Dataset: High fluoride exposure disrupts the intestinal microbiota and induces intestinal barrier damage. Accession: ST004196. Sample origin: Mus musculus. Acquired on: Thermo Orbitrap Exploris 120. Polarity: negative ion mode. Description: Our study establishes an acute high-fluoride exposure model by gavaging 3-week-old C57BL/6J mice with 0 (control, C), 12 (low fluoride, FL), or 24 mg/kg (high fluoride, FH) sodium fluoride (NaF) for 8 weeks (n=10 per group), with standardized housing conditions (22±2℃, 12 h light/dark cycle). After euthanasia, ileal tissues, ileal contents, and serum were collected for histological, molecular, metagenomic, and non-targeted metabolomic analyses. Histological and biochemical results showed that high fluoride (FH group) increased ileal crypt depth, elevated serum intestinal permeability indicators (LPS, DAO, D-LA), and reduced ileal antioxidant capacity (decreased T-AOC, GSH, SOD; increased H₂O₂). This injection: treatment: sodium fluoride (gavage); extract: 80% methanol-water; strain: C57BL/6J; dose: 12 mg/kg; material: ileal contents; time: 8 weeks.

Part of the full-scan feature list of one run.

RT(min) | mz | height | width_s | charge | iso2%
3.30 | 298.1402 | 4.6e5 | 3 | - | -
3.30 | 280.0821 | 5.7e5 | 2 | 1 | -
3.30 | 316.0587 | 4.7e5 | 2 | - | -
3.30 | 514.1560 | 3.7e5 | 4 | 1 | -
3.31 | 284.1246 | 1.8e6 | 2 | 1 | -
3.31 | 255.0328 | 7.0e5 | 3 | 1 | -
3.31 | 425.1652 | 4.6e5 | 2 | 1 | -
3.31 | 314.1351 | 4.5e5 | 2 | - | -
3.31 | 295.0960 | 4.4e5 | 3 | - | -
3.31 | 252.0873 | 1.6e6 | 2 | 1 | -
3.31 | 242.0487 | 4.4e5 | 3 | - | -
3.31 | 138.0557 | 4.4e5 | 2 | - | -
3.31 | 499.2037 | 4.4e5 | 2 | 1 | -
3.31 | 360.2017 | 3.9e5 | 2 | 1 | -
3.31 | 598.2762 | 3.5e5 | 2 | 1 | -
3.32 | 356.1453 | 1.6e6 | 2 | 1 | -
3.32 | 389.1808 | 1.3e6 | 3 | 1 | -
3.32 | 265.0747 | 1.0e6 | 3 | 1 | -
3.32 | 286.1767 | 4.5e5 | 2 | - | -
3.32 | 365.1445 | 2.7e6 | 2 | 1 | -
3.32 | 554.2823 | 2.5e6 | 3 | 1 | 7
3.32 | 590.2589 | 6.3e5 | 3 | 1 | 35
3.32 | 361.0953 | 5.2e5 | 4 | 1 | -
3.33 | 243.1709 | 8.6e5 | 2 | 1 | -
3.33 | 356.0977 | 5.7e5 | 2 | 1 | -
3.33 | 260.1036 | 4.0e5 | 2 | - | -
3.33 | 382.1134 | 1.3e6 | 2 | 1 | -
3.33 | 303.0174 | 9.5e5 | 4 | 1 | -
3.33 | 447.1136 | 9.5e5 | 2 | 1 | -
3.33 | 261.0876 | 5.3e5 | 2 | 1 | -
3.33 | 515.0857 | 4.0e5 | 3 | 1 | -
3.34 | 220.0645 | 9.0e5 | 2 | 1 | -
3.34 | 293.1500 | 7.7e5 | 2 | 1 | -
3.34 | 254.0158 | 4.9e5 | 4 | 2 | -
3.34 | 187.8606 | 3.9e5 | 3 | - | -
3.34 | 342.1660 | 3.8e5 | 3 | - | -
3.34 | 269.0660 | 9.6e5 | 2 | 1 | -
3.34 | 387.1291 | 4.9e5 | 3 | 1 | -
3.34 | 172.9910 | 4.3e5 | 5 | - | -
3.35 | 537.1814 | 8.2e5 | 2 | 1 | -
3.35 | 524.2720 | 7.5e5 | 3 | 1 | -
3.35 | 75.0086 | 1.4e6 | 3 | - | -
3.35 | 399.1874 | 9.2e5 | 3 | 1 | -
3.35 | 193.0536 | 8.6e5 | 3 | 1 | -
3.36 | 269.0409 | 3.1e6 | 2 | 1 | 2
3.36 | 413.0983 | 1.4e6 | 2 | 1 | 9
3.36 | 162.0557 | 4.6e5 | 2 | - | -
3.36 | 261.1266 | 3.9e5 | 2 | - | -
3.36 | 305.9699 | 3.8e5 | 2 | 1 | -
3.36 | 366.8865 | 6.5e5 | 3 | 1 | 93
3.36 | 298.1401 | 6.2e5 | 3 | - | -
3.37 | 422.1563 | 1.1e6 | 2 | 1 | 10
3.37 | 391.1232 | 9.7e5 | 2 | 1 | -
3.37 | 370.1610 | 2.0e6 | 2 | 1 | -
3.37 | 401.1808 | 1.0e6 | 2 | 1 | -
3.37 | 423.2238 | 5.6e5 | 4 | - | -
3.37 | 431.0823 | 4.3e5 | 3 | 1 | -
3.37 | 457.1136 | 3.8e5 | 2 | - | -
3.37 | 425.1015 | 3.2e6 | 3 | 1 | 3
3.37 | 328.1507 | 4.7e5 | 3 | - | -
3.38 | 275.0225 | 9.9e5 | 4 | 1 | -
3.38 | 263.1396 | 6.5e5 | 2 | 1 | -
3.38 | 417.1758 | 6.3e5 | 3 | 1 | -
3.38 | 246.0978 | 5.4e5 | 2 | - | -
3.38 | 318.1090 | 5.1e5 | 3 | 1 | -
3.38 | 242.9964 | 3.1e6 | 4 | 1 | 5
3.38 | 216.1237 | 9.9e5 | 2 | - | -
3.38 | 514.1561 | 6.5e5 | 2 | 1 | -
3.38 | 537.3075 | 4.9e5 | 2 | 1 | -
3.38 | 201.0764 | 4.8e5 | 2 | - | -
3.38 | 347.0434 | 4.8e5 | 2 | - | -
3.38 | 179.0346 | 4.3e5 | 2 | - | -
3.39 | 313.0856 | 8.4e5 | 3 | 1 | -
3.39 | 230.1030 | 7.7e5 | 2 | - | -
3.39 | 233.1026 | 5.7e5 | 2 | - | -
3.39 | 342.1299 | 3.5e5 | 2 | - | -
3.39 | 188.0924 | 1.4e6 | 2 | 1 | -
3.39 | 356.1817 | 7.6e5 | 3 | 1 | -
3.40 | 337.1498 | 7.1e5 | 2 | 1 | -
3.40 | 241.1189 | 3.9e5 | 2 | - | -
3.40 | 75.0086 | 1.4e6 | 2 | - | -
3.40 | 255.0235 | 5.3e5 | 4 | 2 | -
3.40 | 253.1076 | 4.9e5 | 2 | 1 | -
3.40 | 373.0799 | 4.0e5 | 4 | - | -
3.41 | 435.1285 | 1.3e6 | 2 | 1 | -
3.41 | 162.8387 | 7.3e5 | 13 | - | -
3.41 | 230.9964 | 6.8e5 | 4 | 1 | -
3.41 | 203.0920 | 6.0e5 | 2 | - | -
3.41 | 342.1183 | 4.0e5 | 2 | - | -
3.41 | 511.0544 | 1.2e6 | 4 | 1 | -
3.41 | 243.1709 | 1.0e6 | 3 | 1 | -
3.41 | 519.1135 | 9.8e5 | 2 | 1 | -
3.41 | 324.1559 | 5.0e5 | 3 | 1 | -
3.42 | 308.0770 | 1.7e6 | 2 | 1 | -
3.42 | 519.2436 | 7.2e5 | 2 | 1 | -
3.42 | 529.1917 | 6.8e5 | 2 | 1 | -
3.42 | 555.2206 | 6.5e5 | 2 | 1 | 35
3.42 | 793.2582 | 5.1e5 | 2 | 1 | -
3.42 | 403.1967 | 5.0e5 | 3 | 1 | -
3.42 | 300.1347 | 4.3e5 | 2 | - | -
3.42 | 582.2394 | 4.1e5 | 2 | 1 | -
3.42 | 450.1611 | 4.0e5 | 2 | - | -
3.42 | 402.1335 | 3.6e5 | 2 | - | -
3.42 | 258.9912 | 1.6e6 | 4 | - | -
3.42 | 193.0501 | 1.1e6 | 4 | 1 | -
3.42 | 459.1497 | 5.3e5 | 2 | 1 | -
3.42 | 375.1302 | 4.5e5 | 2 | - | -
3.43 | 421.1355 | 1.7e6 | 2 | 1 | 22
3.43 | 415.1599 | 1.5e6 | 2 | 1 | -
3.43 | 349.1130 | 1.4e6 | 3 | 1 | -
3.43 | 377.1375 | 8.0e5 | 2 | 1 | -
3.43 | 308.0978 | 7.5e5 | 2 | - | -
3.43 | 433.1121 | 5.7e5 | 3 | 1 | -
3.43 | 246.0978 | 5.4e5 | 2 | - | -
3.43 | 293.1137 | 3.9e5 | 6 | - | -
3.44 | 220.0611 | 2.6e6 | 2 | 1 | -
3.44 | 261.0875 | 7.7e5 | 6 | 1 | -
3.44 | 245.0120 | 3.0e6 | 4 | 1 | 5
3.44 | 359.1700 | 9.1e5 | 2 | 1 | -
3.44 | 755.2034 | 6.7e5 | 2 | 1 | 14
3.44 | 318.1092 | 5.3e5 | 2 | - | -
3.45 | 514.1557 | 6.4e5 | 3 | 1 | -
3.45 | 371.0970 | 5.2e5 | 2 | - | -
3.45 | 313.0559 | 4.5e5 | 3 | - | -
3.45 | 238.1080 | 4.2e5 | 2 | - | -
3.45 | 235.0641 | 3.9e5 | 10 | - | -
3.45 | 339.1107 | 3.8e5 | 5 | - | -
3.45 | 401.1557 | 1.1e6 | 2 | 1 | -
3.45 | 323.1242 | 8.3e5 | 2 | 1 | -
3.45 | 463.0870 | 3.8e5 | 3 | 1 | -
3.45 | 587.2336 | 1.5e6 | 2 | 1 | 9
3.45 | 625.0827 | 5.6e5 | 2 | 1 | -
3.45 | 745.2382 | 3.7e5 | 6 | 1 | -
3.45 | 327.1340 | 3.7e5 | 2 | - | -
3.46 | 449.1079 | 2.1e6 | 2 | 1 | 5
3.46 | 160.8416 | 7.2e5 | 9 | - | -
3.46 | 517.2279 | 6.9e5 | 2 | 1 | -
3.46 | 580.2232 | 3.6e5 | 2 | 1 | -
3.46 | 465.1426 | 8.6e5 | 3 | 1 | -
3.46 | 553.2048 | 8.0e5 | 2 | 1 | 33
3.46 | 197.8075 | 4.0e5 | 8 | - | -
3.47 | 431.1913 | 2.0e6 | 3 | 1 | -
3.47 | 425.1014 | 1.8e6 | 3 | 1 | -
3.47 | 431.0974 | 1.3e6 | 2 | 1 | -
3.47 | 289.0017 | 5.9e5 | 5 | 1 | -
3.47 | 559.2247 | 5.7e5 | 2 | 1 | -
3.47 | 401.9600 | 4.7e5 | 2 | - | -
3.47 | 277.0954 | 1.0e6 | 2 | 1 | -
3.47 | 404.1911 | 8.3e5 | 2 | 1 | -
3.47 | 433.2076 | 7.8e5 | 3 | - | -
3.47 | 382.1133 | 5.6e5 | 2 | 1 | -
3.47 | 403.9569 | 4.9e5 | 2 | - | -
3.47 | 467.0635 | 4.2e5 | 4 | - | -
3.48 | 243.1709 | 1.8e6 | 2 | 1 | -
3.48 | 304.1142 | 1.2e6 | 2 | 1 | -
3.48 | 287.1241 | 1.1e6 | 2 | 1 | -
3.48 | 483.2453 | 9.2e5 | 1 | 1 | -
3.48 | 593.1497 | 8.4e5 | 3 | 1 | -
3.48 | 469.1916 | 7.0e5 | 3 | 1 | -
3.48 | 557.1076 | 3.7e5 | 9 | - | -
3.48 | 215.0015 | 7.7e5 | 10 | - | -
3.48 | 371.1338 | 5.0e5 | 3 | - | -
3.48 | 286.1290 | 3.7e5 | 2 | - | -
3.49 | 504.1137 | 8.3e5 | 2 | 1 | -
3.49 | 585.2391 | 6.9e5 | 2 | 1 | -
3.49 | 319.1392 | 2.4e6 | 2 | 1 | -
3.49 | 557.2932 | 8.1e5 | 2 | 1 | -
3.49 | 525.0335 | 7.3e5 | 4 | - | -
3.49 | 444.0532 | 3.6e5 | 3 | - | -
3.50 | 361.1392 | 7.0e5 | 3 | - | -
3.50 | 300.1348 | 3.9e5 | 3 | - | -
3.50 | 259.0752 | 3.6e5 | 2 | - | -
3.50 | 387.1649 | 1.8e6 | 2 | 1 | -
3.50 | 491.2653 | 1.5e6 | 2 | 1 | -
3.50 | 537.2708 | 1.3e6 | 2 | 1 | -
3.50 | 241.1077 | 9.6e5 | 2 | 1 | -
3.50 | 527.2433 | 4.3e5 | 2 | - | -
3.50 | 426.1892 | 3.7e5 | 2 | - | -
3.51 | 397.1857 | 1.5e6 | 3 | 1 | -
3.51 | 262.0130 | 9.7e5 | 4 | 2 | -
3.51 | 464.1767 | 7.0e5 | 1 | 1 | -
3.51 | 679.2611 | 6.8e5 | 2 | 1 | -
3.51 | 437.1579 | 6.0e5 | 1 | - | -
3.51 | 739.2076 | 4.6e5 | 2 | 1 | -
3.51 | 321.1548 | 4.2e5 | 4 | - | -
3.51 | 227.1284 | 3.2e6 | 2 | 1 | -
3.51 | 381.0750 | 2.1e6 | 3 | 1 | -
3.51 | 165.0189 | 1.7e6 | 10 | - | -
3.51 | 365.1808 | 1.4e6 | 2 | 1 | -
3.51 | 440.2506 | 6.6e5 | 2 | 1 | -
3.51 | 273.0906 | 4.4e5 | 2 | - | -
3.52 | 278.1061 | 5.8e5 | 2 | - | -
3.52 | 397.1142 | 5.7e5 | 2 | 1 | -
3.52 | 991.2426 | 2.1e6 | 2 | 1 | 23
3.52 | 404.1903 | 9.5e5 | 2 | 1 | -
3.52 | 817.2901 | 4.6e5 | 1 | 1 | -
3.52 | 473.1657 | 4.5e5 | 3 | - | -
3.53 | 925.2065 | 1.8e6 | 2 | 1 | 18
3.53 | 478.0979 | 1.6e6 | 3 | 1 | -
3.53 | 309.1004 | 1.5e6 | 10 | 1 | -
